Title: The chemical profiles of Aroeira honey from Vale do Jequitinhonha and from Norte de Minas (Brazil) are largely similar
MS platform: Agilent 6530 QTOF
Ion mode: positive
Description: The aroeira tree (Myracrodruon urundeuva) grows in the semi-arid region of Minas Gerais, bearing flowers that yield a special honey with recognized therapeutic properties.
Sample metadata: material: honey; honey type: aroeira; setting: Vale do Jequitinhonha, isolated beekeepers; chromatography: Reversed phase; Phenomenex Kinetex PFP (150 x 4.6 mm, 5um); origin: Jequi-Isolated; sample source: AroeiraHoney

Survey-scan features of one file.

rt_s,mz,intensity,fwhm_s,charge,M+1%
554,318.110,2.9e3,5,-,-
554,289.127,1.8e3,7,-,-
554,331.167,1.7e3,4,-,-
554,427.186,1.2e3,7,-,-
554,353.115,1.2e3,3,-,-
555,257.099,2.5e3,6,-,-
555,314.130,1.9e3,5,-,-
555,170.996,1.1e3,25,-,-
555,109.074,1.2e3,3,-,-
555,134.892,1.1e3,23,-,-
555,116.930,1.1e3,4,-,-
556,167.107,3.8e3,4,-,-
556,118.919,2.9e3,18,-,-
556,345.150,2.5e3,4,-,-
556,125.096,1.8e3,6,-,-
556,233.130,1.4e3,3,-,-
556,241.078,1.4e3,4,-,-
556,167.035,1.2e3,32,-,-
556,276.159,1.9e3,5,-,-
556,139.113,1.7e3,5,-,-
556,255.109,1.7e3,5,-,-
556,258.148,1.5e3,4,-,-
556,362.196,1.4e3,3,-,-
556,413.135,1.1e3,4,-,-
556,201.123,1.1e3,38,-,-
557,228.103,3.6e3,6,-,-
557,144.067,3.0e3,3,-,-
557,267.114,2.9e3,4,-,-
557,207.091,1.6e3,4,-,-
557,174.054,1.3e3,4,-,-
557,279.158,1.3e3,16,-,-
557,116.931,1.2e3,19,-,-
557,319.173,2.9e3,6,-,-
557,193.141,1.6e3,5,-,-
557,571.237,1.4e3,4,-,-
558,271.086,4.7e3,4,1,19
558,411.163,3.5e3,6,1,30
558,336.110,2.5e3,6,-,-
558,289.162,3.5e3,5,-,-
559,169.077,4.0e3,5,-,-
559,261.129,1.4e3,22,-,-
559,265.024,1.2e3,6,-,-
559,259.113,1.1e3,3,-,-
559,297.241,1.7e3,15,-,-
559,507.269,1.2e3,3,-,-
560,315.156,2.0e3,10,-,-
560,124.036,1.1e3,6,-,-
560,239.084,1.3e3,8,-,-
560,141.037,1.3e3,16,-,-
561,217.100,3.3e3,6,-,-
561,337.090,3.0e3,6,-,-
561,349.099,1.8e3,23,-,-
561,352.111,1.6e3,3,-,-
561,349.182,1.2e3,11,-,-
561,324.108,1.2e3,6,-,-
561,249.026,3.7e3,6,-,-
561,389.179,3.5e3,3,1,30
561,439.160,1.7e3,4,-,-
562,346.090,1.7e3,5,-,-
562,316.971,1.6e3,5,-,-
562,111.045,1.6e3,7,-,-
562,143.073,1.5e3,4,-,-
562,156.081,1.3e3,4,-,-
562,399.133,1.3e3,4,-,-
562,250.028,1.2e3,4,-,-
562,360.107,1.1e3,9,-,-
562,251.014,4.0e3,6,-,-
562,153.029,4.0e3,5,-,-
562,421.021,3.9e3,4,1,23
562,385.051,3.5e3,5,-,-
562,204.011,2.9e3,4,-,-
562,147.983,2.7e3,5,-,-
562,629.062,2.6e3,3,-,-
562,286.203,2.6e3,5,-,-
562,623.048,2.5e3,3,-,-
562,244.046,2.4e3,5,-,-
562,175.005,2.0e3,5,-,-
562,317.114,2.0e3,12,-,-
562,177.995,2.0e3,4,-,-
562,327.055,1.9e3,3,-,-
562,421.116,1.7e3,4,-,-
562,365.104,1.5e3,5,-,-
562,825.070,1.5e3,3,-,-
562,405.123,1.3e3,6,-,-
562,283.063,1.1e3,3,-,-
563,427.038,3.4e3,5,-,-
563,379.102,2.6e3,5,-,-
563,105.044,2.6e3,4,-,-
563,383.063,2.4e3,5,-,-
563,172.061,1.8e3,6,-,-
563,316.977,1.8e3,6,-,-
563,163.979,1.6e3,5,-,-
563,348.129,1.4e3,6,-,-
563,548.204,1.2e3,4,-,-
563,251.017,3.8e3,7,-,-
563,275.996,2.9e3,2,-,-
563,611.208,2.5e3,3,-,-
563,358.154,2.3e3,5,-,-
563,123.044,2.2e3,6,-,-
563,605.190,2.2e3,3,-,-
563,121.101,1.8e3,7,-,-
563,279.019,1.5e3,5,-,-
563,108.055,1.5e3,5,-,-
563,239.085,1.2e3,5,-,-
563,441.297,1.1e3,21,-,-
563,387.153,1.1e3,14,-,-
564,123.081,5.3e3,4,-,-
564,189.127,3.1e3,4,-,-
564,149.096,2.9e3,4,-,-
564,403.157,2.6e3,7,-,-
564,123.099,2.1e3,30,-,-
564,119.086,2.0e3,5,-,-
564,165.128,1.9e3,4,-,-
564,372.165,1.5e3,12,-,-
564,399.127,1.5e3,6,-,-
564,263.124,1.4e3,5,-,-
564,373.181,3.4e3,6,-,-
564,371.168,3.0e3,7,-,-
564,151.077,2.2e3,4,-,-
564,161.134,1.8e3,3,-,-
564,471.155,1.7e3,5,-,-
564,139.075,1.5e3,8,-,-
564,276.956,1.4e3,6,-,-
564,368.206,1.1e3,4,-,-
564,299.102,1.1e3,9,-,-
565,371.227,2.6e3,5,-,-
565,229.097,1.9e3,3,-,-
565,123.117,1.5e3,5,-,-
565,375.159,1.5e3,8,-,-
565,257.133,1.2e3,11,-,-
565,215.126,4.6e3,22,-,-
565,343.134,2.3e3,7,1,37
565,382.121,1.6e3,7,-,-
565,161.061,1.5e3,22,-,-
565,135.117,1.2e3,3,-,-
565,445.160,1.1e3,17,-,-
566,463.171,3.4e3,10,1,36
566,388.254,1.6e3,4,-,-
566,297.244,1.5e3,3,-,-
566,257.097,1.2e3,8,-,-
566,174.056,1.1e3,10,-,-
566,127.073,1.3e3,35,-,-
567,183.091,1.7e3,7,-,-
567,349.130,1.3e3,5,-,-
567,329.116,1.2e3,13,-,-
567,347.086,1.9e3,6,-,-
567,441.802,1.4e3,20,-,-
568,290.103,2.1e3,4,-,-
568,270.087,2.0e3,4,-,-
568,289.127,1.5e3,9,-,-
568,465.174,5.0e3,5,1,31
569,185.107,4.1e3,5,1,22
569,334.114,2.8e3,4,-,-
569,267.064,1.8e3,11,-,-
569,216.126,1.5e3,20,-,-
569,281.101,1.5e3,4,-,-
569,367.131,1.4e3,6,1,40
569,435.176,1.3e3,3,-,-
569,197.015,1.2e3,4,-,-
569,303.132,3.0e3,3,-,-
569,261.129,1.5e3,6,-,-
570,149.059,1.4e3,14,-,-
570,408.187,1.3e3,3,-,-
570,399.127,1.1e3,5,-,-
570,411.157,4.0e3,5,1,36
570,267.117,1.8e3,7,-,-
570,315.153,1.5e3,7,-,-
570,166.086,1.3e3,3,-,-
571,158.060,2.8e3,7,-,-
571,407.186,2.4e3,5,-,-
571,121.098,1.4e3,6,-,-
571,311.113,4.8e3,12,-,-
571,353.112,1.6e3,6,-,-
572,245.131,3.3e3,5,-,-
572,112.955,1.7e3,33,-,-
573,476.180,2.0e3,4,-,-
573,138.965,1.3e3,9,-,-
573,148.040,1.3e3,11,-,-
573,337.090,3.9e3,7,1,35
573,477.183,1.1e3,15,-,-
574,128.071,4.3e3,4,-,-
574,274.118,2.2e3,3,-,-
574,217.104,1.4e3,12,-,-
574,347.128,3.2e3,5,-,-
574,335.098,1.1e3,4,-,-
575,152.070,4.3e3,4,-,-
575,285.119,1.9e3,30,-,-
575,243.112,1.4e3,3,-,-
575,297.094,1.4e3,5,-,-
575,162.055,1.1e3,7,-,-
575,109.065,4.7e3,4,-,-
575,473.192,4.4e3,7,1,28
575,321.095,3.5e3,5,1,22
575,120.045,2.4e3,7,-,-
575,348.129,1.3e3,6,-,-
575,116.933,1.3e3,5,-,-
576,371.168,4.2e3,5,1,21
576,105.034,1.3e3,9,-,-
576,389.180,1.9e3,6,-,-
576,313.119,1.9e3,8,-,-
